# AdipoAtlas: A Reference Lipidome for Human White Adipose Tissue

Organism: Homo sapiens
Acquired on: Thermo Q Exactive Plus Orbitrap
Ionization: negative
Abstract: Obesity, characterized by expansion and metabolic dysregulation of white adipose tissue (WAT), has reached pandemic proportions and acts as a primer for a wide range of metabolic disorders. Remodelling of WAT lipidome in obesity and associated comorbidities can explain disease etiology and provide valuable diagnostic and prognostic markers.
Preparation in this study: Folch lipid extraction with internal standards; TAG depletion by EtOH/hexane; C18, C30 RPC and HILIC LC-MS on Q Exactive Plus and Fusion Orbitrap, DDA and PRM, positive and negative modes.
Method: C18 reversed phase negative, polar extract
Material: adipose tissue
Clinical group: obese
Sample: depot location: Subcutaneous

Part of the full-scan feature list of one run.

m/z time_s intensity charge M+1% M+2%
124.955 31 4.2e4 - - -
184.890 31 4.1e4 - - -
122.025 31 4.1e4 - - -
157.123 31 3.6e4 - - -
161.933 31 3.5e4 - - -
450.838 31 3.3e4 - - -
143.939 31 7.3e5 - - -
552.723 31 7.0e5 1 46 -
424.783 31 6.8e5 - - -
145.931 31 6.1e5 1 8 -
163.941 31 6.0e5 - - -
481.791 31 6.0e5 - - -
453.786 31 6.0e5 1 8 12
187.929 31 5.4e5 - - -
180.973 31 4.9e5 - - -
239.903 31 4.8e5 - - -
352.853 31 4.1e5 - - -
350.910 31 3.7e5 - - -
434.757 31 3.6e5 - - -
298.835 31 3.4e5 - - -
121.029 31 3.0e5 1 10 -
672.654 31 2.6e5 1 26 31
333.859 31 2.6e5 - - -
205.936 31 2.5e5 - - -
324.834 31 2.1e5 - - -
179.936 31 2.1e5 - - -
436.754 31 2.0e5 - - -
138.907 31 2.0e5 - - -
278.853 31 1.8e5 - - -
599.716 31 1.8e5 - - -
586.709 31 1.6e5 - - -
236.926 31 1.6e5 - - -
422.788 31 1.5e5 - - -
142.896 31 1.5e5 - - -
300.832 31 1.5e5 - - -
208.932 31 1.4e5 - - -
285.908 31 1.3e5 - - -
118.041 31 1.3e5 - - -
451.791 31 1.3e5 1 39 -
395.780 31 1.3e5 - - -
558.714 31 1.3e5 - - -
252.829 31 1.3e5 - - -
205.988 31 1.2e5 - - -
407.791 31 1.2e5 - - -
344.852 31 1.0e5 - - -
398.759 31 9.3e4 - - -
804.568 31 8.6e4 - - -
229.937 31 8.6e4 - - -
626.648 31 8.0e4 - - -
656.714 31 7.7e4 - - -
362.754 31 7.5e4 - - -
279.861 31 7.0e4 - - -
162.933 31 7.0e4 - - -
221.983 31 6.9e4 - - -
229.073 31 6.7e4 - - -
316.858 31 6.7e4 - - -
703.636 31 6.5e4 - - -
217.860 31 6.4e4 - - -
324.858 31 6.4e4 - - -
670.658 31 6.3e4 - - -
511.792 31 6.2e4 - - -
768.636 31 6.0e4 - - -
281.248 31 5.6e4 - - -
350.858 31 5.4e4 - - -
161.946 31 5.3e4 - - -
366.905 31 5.2e4 - - -
298.855 31 4.8e4 - - -
817.576 31 4.5e4 - - -
346.849 31 4.1e4 - - -
151.040 31 3.9e4 - - -
198.023 31 3.9e4 - - -
254.826 31 3.8e4 - - -
169.087 31 3.7e4 - - -
560.714 31 3.5e4 - - -
622.706 32 2.4e5 - - -
226.054 32 1.8e5 - - -
325.833 32 1.4e5 - - -
247.983 32 1.0e5 - - -
143.071 32 9.4e4 - - -
252.916 32 9.2e4 - - -
658.638 32 8.6e4 - - -
544.690 32 8.2e4 - - -
620.711 32 7.9e4 - - -
612.747 32 7.8e4 - - -
413.791 32 7.6e4 - - -
525.715 32 5.7e4 - - -
597.721 32 4.7e4 - - -
137.899 32 4.4e4 - - -
476.776 32 3.8e5 1 13 -
134.988 32 1.6e5 - - -
224.921 32 7.5e4 - - -
667.704 32 6.6e4 - - -
162.983 32 5.6e4 - - -
684.676 32 4.8e4 - - -
305.082 32 3.9e4 - - -
163.004 32 3.8e4 - - -
334.824 32 3.5e4 - - -
134.866 33 7.1e5 - - -
466.816 33 2.5e5 1 12 13
198.803 33 1.2e5 - - -
